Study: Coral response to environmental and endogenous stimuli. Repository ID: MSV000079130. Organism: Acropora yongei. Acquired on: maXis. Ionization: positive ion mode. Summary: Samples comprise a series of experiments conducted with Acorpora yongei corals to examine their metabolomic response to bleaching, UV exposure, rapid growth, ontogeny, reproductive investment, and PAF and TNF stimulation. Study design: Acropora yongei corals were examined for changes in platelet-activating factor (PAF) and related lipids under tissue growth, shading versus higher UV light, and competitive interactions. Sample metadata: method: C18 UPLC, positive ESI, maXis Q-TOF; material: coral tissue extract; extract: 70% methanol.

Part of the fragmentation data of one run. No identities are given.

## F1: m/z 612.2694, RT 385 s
strong (>30%): 371.221 507.219 508.226 525.225 526.229
medium (5-30%): 95.087 192.956 264.197 296.036 298.992 344.887 367.133 370.136 371.270 372.229 389.240 408.951 427.252 429.243 451.188 451.484 457.517 465.215 491.265 514.285 519.112 525.730 560.769

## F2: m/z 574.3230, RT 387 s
strong (>30%): 184.075 389.306
medium (5-30%): 106.049 106.078 121.105 124.120 129.071 135.083 135.116 137.103 146.984 173.024 173.133 175.147 177.170 180.112 185.078 186.080 203.184 311.835 317.274 366.313 368.315 387.279 388.844 390.307 499.076 512.282

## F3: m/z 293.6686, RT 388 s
strong (>30%): 125.003 184.076 240.099
medium (5-30%): 99.992 104.110 112.994 117.998 131.004 135.939 139.037 142.021 154.953 158.965 162.954 163.015 170.958 182.930 186.925 214.920 225.913 230.930 233.155 251.145 261.226 269.922

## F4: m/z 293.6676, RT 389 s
strong (>30%): 125.002 136.933 184.075 240.102
medium (5-30%): 123.120 133.973 134.947 136.014 149.036 158.043 158.965 162.952 170.932 179.072 181.029 185.080 208.923 219.218 219.893 220.924 221.131 234.086 242.918 249.117 260.920 269.887 269.933 291.268

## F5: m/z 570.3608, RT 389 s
strong (>30%): 146.981 184.074 185.074 511.277
medium (5-30%): 54.047 91.055 104.112 105.074 105.110 106.053 111.077 125.000 139.110 206.130 365.304 375.357 387.277 389.302 402.117 420.778 421.313 466.800 466.911 467.867 483.207 517.815 567.420 570.353

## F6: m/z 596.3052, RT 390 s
strong (>30%): 207.998 389.299 509.267 535.276
medium (5-30%): 95.088 104.105 120.973 133.098 146.990 189.094 264.028 324.901 327.893 353.301 382.014 402.975 411.284 416.896 417.872 429.295 471.325 491.255 498.818 506.232 510.270 536.266 578.302 596.304

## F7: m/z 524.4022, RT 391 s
strong (>30%): 236.150 506.394 524.394
medium (5-30%): 102.056 120.131 121.108 144.105 147.045 162.109 203.999 218.141 233.027 237.151 320.971 350.967 363.287 363.363 364.293 374.863 378.815 381.808 433.839 434.848 456.809 462.401 463.958 466.301 480.416

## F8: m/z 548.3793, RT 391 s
strong (>30%): 184.074 459.304
medium (5-30%): 95.011 115.964 135.007 185.084 186.074 207.940 237.153 259.915 262.021 314.896 337.278 410.880 428.825 435.183 440.793 443.317 444.307 459.216 460.317 461.327 470.492 475.122 499.796 506.237 546.382 548.374

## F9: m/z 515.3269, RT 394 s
strong (>30%): 515.320
medium (5-30%): 203.053 275.174 283.881 301.803 384.827 389.303
weak (<5%): 159.023 238.122 297.123 313.285 338.892 339.145 346.237 348.842 354.867 364.293 380.841 398.180 406.853 433.815 448.718 452.156 461.095 471.935 489.026 504.614 513.310

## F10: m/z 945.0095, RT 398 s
strong (>30%): 133.975 552.346 677.680 702.707 732.232 746.725 749.659 770.707 806.924 814.767 826.665 827.633 832.644 853.626 858.698 858.797 861.179 861.266 880.098 903.711 945.007
medium (5-30%): 764.718 798.421

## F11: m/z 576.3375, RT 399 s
strong (>30%): 184.074 391.320 392.331
medium (5-30%): 104.107 107.087 125.002 138.107 145.104 152.147 173.024 175.148 177.160 185.080 186.025 278.067 295.981 307.231 317.281 325.110 357.010 389.312 391.261 393.176 404.323 460.804 527.739 543.129 558.382

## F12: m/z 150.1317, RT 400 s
strong (>30%): 134.098 135.105
medium (5-30%): 106.067 120.082 136.109 150.129
weak (<5%): 91.059 92.053 93.067 94.069 96.087 97.994 103.058 104.054 105.060 107.078 108.081 115.055 118.068 119.006 121.081 122.069 122.102 123.102 134.944 137.182 137.983 148.112

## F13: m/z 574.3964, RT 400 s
strong (>30%): 184.076 391.322
medium (5-30%): 93.083 95.090 107.087 121.099 159.116 166.066 185.072 208.975 210.153 240.879 242.041 295.198 299.288 303.867 348.332 365.125 376.835 392.320 421.824 440.798 460.791 462.823 469.470 477.303 503.791 574.390

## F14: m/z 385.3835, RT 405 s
strong (>30%): 324.326 325.334
medium (5-30%): 155.951 156.053 183.071 188.927 193.089 205.098 208.932 224.930 231.872 244.917 267.184 269.280 281.850 299.849 302.900 310.862 312.918 319.878 320.850 332.221 336.866 340.907 341.252 352.886 383.210 383.272

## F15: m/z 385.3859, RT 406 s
strong (>30%): 324.328 325.325
medium (5-30%): 123.113 137.136 147.033 149.135 161.965 177.054 195.096 206.934 244.911 258.877 270.883 273.151 286.914 291.126 294.907 298.937 303.898 304.707 310.915 312.908 322.392 323.189 324.737 326.339 332.025 350.345

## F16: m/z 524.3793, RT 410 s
strong (>30%): 104.108 184.074
medium (5-30%): 155.010 185.077 341.302 342.311 506.354
weak (<5%): 95.084 125.001 163.014 166.063 173.022 186.018 186.076 258.107 260.120 265.245 274.899 315.009 336.836 354.302 370.912 395.832 400.793 406.442 409.493 448.287 522.602

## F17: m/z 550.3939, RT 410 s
strong (>30%): 184.075
medium (5-30%): 125.002 185.077 341.302 367.313 461.266
weak (<5%): 104.109 121.108 161.886 176.998 189.984 207.997 268.229 342.312 343.317 443.257 462.266 462.856 465.347 470.820 476.307 487.266 487.833 490.279 524.397 532.372 533.387 550.390

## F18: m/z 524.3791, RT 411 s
strong (>30%): 104.109 184.074 341.309 524.380
medium (5-30%): 115.074 137.135 155.009 168.976 173.021 173.038 185.077 240.915 299.153 306.864 312.911 318.917 323.969 341.359 342.306 350.158 354.305 354.929 355.308 433.984 438.831 439.949 447.276 450.358

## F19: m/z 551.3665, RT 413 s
strong (>30%): 184.074
medium (5-30%): 104.109 163.112 177.995 193.091 202.068 215.998 233.991 249.156 251.129 278.180 300.922 304.353 342.849 349.220 364.219 372.836 406.860 441.295 446.347 461.244 463.259 481.276 482.958 488.173 506.269 506.313 521.249

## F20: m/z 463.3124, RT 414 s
strong (>30%): 139.157 155.065 171.064 172.004 182.086 201.093 239.898 244.917 254.896 292.901 294.314 300.946 301.139 301.226 303.177 314.064 324.888 336.154 340.356 358.844 365.852 371.876 377.172 383.135 394.468 397.783 419.163 422.303

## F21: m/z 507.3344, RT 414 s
strong (>30%): 507.332
medium (5-30%): 104.109 158.975 189.007 209.121 251.019 253.899 272.914 342.813 342.874 359.813 370.877 392.187 392.865 393.867 399.846 401.902 410.175 417.295 417.873 418.341 433.189 445.284 457.146 469.160 469.341 505.311 505.347

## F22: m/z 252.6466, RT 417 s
strong (>30%): 118.922 136.933 154.942
medium (5-30%): 115.962 120.944 122.014 134.070 150.019 162.949 173.143 174.949 176.962 187.083 190.943 192.955 193.962 194.974 195.914 199.060 208.954 210.970 211.954 216.976 219.938 233.149 235.157 243.966 248.948

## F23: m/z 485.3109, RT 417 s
strong (>30%): 445.268
medium (5-30%): 176.995 427.257 446.271 461.235
weak (<5%): 121.029 136.928 146.000 193.078 195.003 204.998 210.967 226.038 283.690 294.313 308.947 312.324 334.987 348.165 348.863 365.299 391.253 404.059 429.939 443.237 462.245 465.159 479.249

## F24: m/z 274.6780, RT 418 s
strong (>30%): 118.920 136.932 154.943 184.074
medium (5-30%): 99.992 102.931 112.993 125.002 130.031 156.986 158.967 161.966 162.094 170.958 172.952 176.962 180.947 180.965 190.962 192.956 193.968 194.969 198.964 210.973 215.072 227.018 228.965 229.993

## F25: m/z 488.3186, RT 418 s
strong (>30%): 176.994 445.270 446.271
medium (5-30%): 120.968 146.000 177.999 183.933 195.007 201.172 237.000 290.865 305.868 336.869 340.018 351.855 364.856 365.304 366.984 378.789 425.790 427.256 428.263 444.797 446.381 447.134 447.285 462.235 467.159

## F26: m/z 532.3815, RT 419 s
strong (>30%): 473.302 474.304
medium (5-30%): 104.109 105.135 139.014 209.150 216.985 218.985 262.102 262.927 268.142 271.024 271.105 310.891 370.886 394.120 396.019 398.315 399.480 427.011 430.278 447.273 463.251 466.815 475.315 481.263 488.837 532.376

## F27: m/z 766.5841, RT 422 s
strong (>30%): 184.074 413.269
medium (5-30%): 104.109 185.083 226.949 298.923 301.146 375.232 376.244 388.282 414.266 416.275 502.947 542.818 567.793 570.752 574.800 577.786 611.747 622.723 639.723 641.788 652.735 669.045 669.282 719.311 722.308 764.514

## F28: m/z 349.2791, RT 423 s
strong (>30%): 179.144
medium (5-30%): 95.086 107.086 109.066 123.084 125.000 127.075 133.101 136.928 147.114 173.130 180.152 194.110 197.007 203.084 211.152 218.164 228.048 232.933 233.146 235.125 240.869 266.888 275.197 293.215 294.224 331.269 345.030

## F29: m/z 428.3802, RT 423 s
strong (>30%): 95.086 123.085 130.088 133.973 144.102 151.110 179.149 188.919 226.958 229.918 232.931 256.898 266.898 276.886 278.907 300.187 311.295 314.878 316.856 330.858 369.018 369.302 386.183 404.851 405.015 409.256 420.880 428.374

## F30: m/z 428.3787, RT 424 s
strong (>30%): 125.129 134.051 149.050 158.965 179.104 182.102 216.917 262.881 267.265 278.877 280.891 292.874 294.900 300.839 318.370 329.145 341.237 344.044 344.890 357.179 358.263 366.335 369.316 371.246 371.338 376.198 376.847 428.382

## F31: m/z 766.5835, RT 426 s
strong (>30%): 184.074
medium (5-30%): 125.004 175.100 185.076 218.053 250.124 288.926 316.208 351.272 399.201 441.270 441.303 462.848 514.834 557.723 560.226 581.725 590.769 600.854 624.761 642.676 651.784 666.658 667.707 704.744 706.161 709.163 759.125

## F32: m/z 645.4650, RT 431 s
strong (>30%): 104.109 129.077 132.102 133.108 227.057 308.883 315.228 392.864 445.120 512.836 537.785 555.723 557.770 583.344 639.829 642.167
medium (5-30%): 135.002 178.107 389.849 402.844 404.891 433.288 557.178 558.951 636.375 641.738 643.357 643.825

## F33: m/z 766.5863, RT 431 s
strong (>30%): 184.074
medium (5-30%): 158.960 185.076 228.893 270.971 288.913 356.916 383.225 390.254 510.806 570.119 596.773 607.399 610.232 613.747 622.763 628.782 664.753 668.731 684.726 729.407 764.503
weak (<5%): 751.288

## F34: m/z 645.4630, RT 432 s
strong (>30%): 104.110 132.103 645.454
medium (5-30%): 105.111 121.108 133.104 158.970 178.111 195.093 211.152 234.134 252.148 292.911 366.225 415.273 431.947 438.865 444.898 485.213 486.788 511.796 520.822 566.751 567.741 603.486 613.038 636.325 641.068

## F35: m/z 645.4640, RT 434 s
strong (>30%): 104.110 105.113 132.105 143.083 184.068 226.955 240.910 252.141 392.849 398.852 414.147 415.841 467.338 479.811 497.868 532.785 535.747 545.149
medium (5-30%): 262.921 370.921 378.181 505.772 512.801 528.128 542.791 586.333 603.780 617.803

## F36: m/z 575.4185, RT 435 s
strong (>30%): 575.412
medium (5-30%): 119.093 145.090 175.037 320.901 370.098 371.148 389.300 390.322 392.859 393.856 410.857 411.826 412.925 414.844 416.073 416.853 428.011 442.853 443.812 443.980 444.832 457.262 481.002 490.820 558.331 566.795 573.466

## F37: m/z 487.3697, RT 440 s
strong (>30%): 109.106 250.942 294.900 296.896 367.194 368.205 369.133 369.198 372.832 376.808 376.912 378.266 385.202 386.222 401.036 403.291 415.309 421.280 424.845 430.893 447.980
medium (5-30%): 131.006 357.371 364.817 388.808 388.855 445.250 471.334

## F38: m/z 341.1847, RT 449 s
strong (>30%): 110.975 112.992 117.071 119.020 119.086 131.085 133.097 135.014 153.025 157.079 166.027 174.035 179.043 180.938 184.038 189.050 191.042 193.057 202.047 203.064 205.057 227.042 229.073 233.081 243.114 249.080 250.093 251.102

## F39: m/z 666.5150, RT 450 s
strong (>30%): 184.075
medium (5-30%): 105.072 105.112 125.002 149.104 149.133 167.088 185.080 225.046 239.186 263.127 294.941 303.235 329.152 347.195 369.178 371.215 373.154 434.921 445.015 483.426 542.780 635.291 649.413 650.428 666.507
weak (<5%): 161.133 293.105

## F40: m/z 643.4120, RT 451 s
strong (>30%): 341.178
medium (5-30%): 133.106 149.060 149.131 158.963 263.092 265.097 283.275 325.205 342.184 345.176 345.249 349.027 359.193 393.204 539.836 604.803
weak (<5%): 128.956 171.120 238.962 343.189 360.190 456.223 549.861 551.318 557.306 605.141 623.499

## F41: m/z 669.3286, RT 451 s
strong (>30%): 184.076 347.199
medium (5-30%): 48.902 185.078 186.077 214.926 215.139 222.163 308.929 331.906 341.180 348.199 402.768 451.171 460.834 475.809 480.831 503.425 538.002 577.237 590.877 593.138 649.419 650.470 666.398 666.484 666.523 667.394

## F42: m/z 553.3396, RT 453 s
strong (>30%): 107.086 121.068 121.103 133.102 143.089 155.088 157.103 169.104 171.118 173.095 173.134 185.097 197.132 199.148 207.114 209.100 209.131 211.150 223.114 223.147 234.136 235.150 237.164 247.149 249.162 277.197 290.206 301.200

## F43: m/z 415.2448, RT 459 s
strong (>30%): 295.196 313.205 331.220
medium (5-30%): 98.980 125.020 125.102 139.004 139.021 140.959 173.081 182.936 194.930 202.960 213.150 215.102 222.024 223.128 278.904 289.018 296.202 297.143 307.186 315.218 332.219 349.217 355.287 357.887 407.853

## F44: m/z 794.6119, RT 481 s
strong (>30%): 184.075
medium (5-30%): 111.083 135.002 136.005 372.897 389.220 403.283 438.203 566.817 582.781 590.861 608.788 632.435 633.757 648.699 649.125 654.765 669.256 670.688 670.760 685.390 724.128 724.739 730.493 731.517 732.501 792.421 792.561

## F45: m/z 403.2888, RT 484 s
strong (>30%): 341.180 363.286 385.271 386.273
medium (5-30%): 124.997 129.053 135.011 136.919 148.990 161.016 166.060 171.034 181.035 184.067 195.068 200.949 206.047 214.923 218.947 234.134 264.899 275.207 284.267 285.190 332.841 345.186 386.410 397.204

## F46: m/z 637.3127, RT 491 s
strong (>30%): 525.183 581.238 582.245 583.243
medium (5-30%): 189.170 231.072 255.911 264.126 270.974 294.938 305.169 310.905 324.895 337.014 340.345 364.020 393.084 424.842 426.838 443.170 456.819 469.112 506.856 526.170 543.231 563.138 584.239 584.277

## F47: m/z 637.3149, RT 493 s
strong (>30%): 581.245
medium (5-30%): 133.090 147.118 206.131 226.950 233.061 240.049 249.165 260.994 265.110 288.933 313.119 317.228 337.021 346.919 381.311 393.081 399.210 403.288 425.852 454.843 499.197 525.176 526.209 543.194 582.242 582.253 634.274

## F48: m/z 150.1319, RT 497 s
strong (>30%): 134.098 135.106
medium (5-30%): 120.083 136.109 150.129
weak (<5%): 91.060 93.070 94.065 106.067 107.073 108.083 115.056 117.075 118.068 132.080 137.112 148.112

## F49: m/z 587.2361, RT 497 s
strong (>30%): 587.228
medium (5-30%): 123.049 341.197 404.868 408.914 442.830 483.221 485.227 499.212 511.216 527.212 543.241 544.241 546.241
weak (<5%): 128.953 143.110 225.076 262.163 300.891 405.176 451.010 469.155 484.206 496.186 512.814 526.095 545.251 546.278

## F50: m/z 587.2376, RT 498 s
strong (>30%): 456.219 483.218 484.231 527.209 528.210 543.242 544.227
medium (5-30%): 158.968 189.023 213.170 226.952 255.220 274.161 371.208 424.768 440.217 456.262 481.193 511.214 512.204 513.206 514.325 515.237 528.217 541.238 542.216 545.209 559.224

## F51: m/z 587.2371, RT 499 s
strong (>30%): 135.002 236.158 257.253 317.179 376.260 407.246 483.217 484.222 497.198 511.207 512.219 514.208 527.210 528.229 529.226 543.240 544.242 545.246 546.250 579.759
medium (5-30%): 140.956 301.219 379.157 386.826 404.840 501.208 541.220 585.408
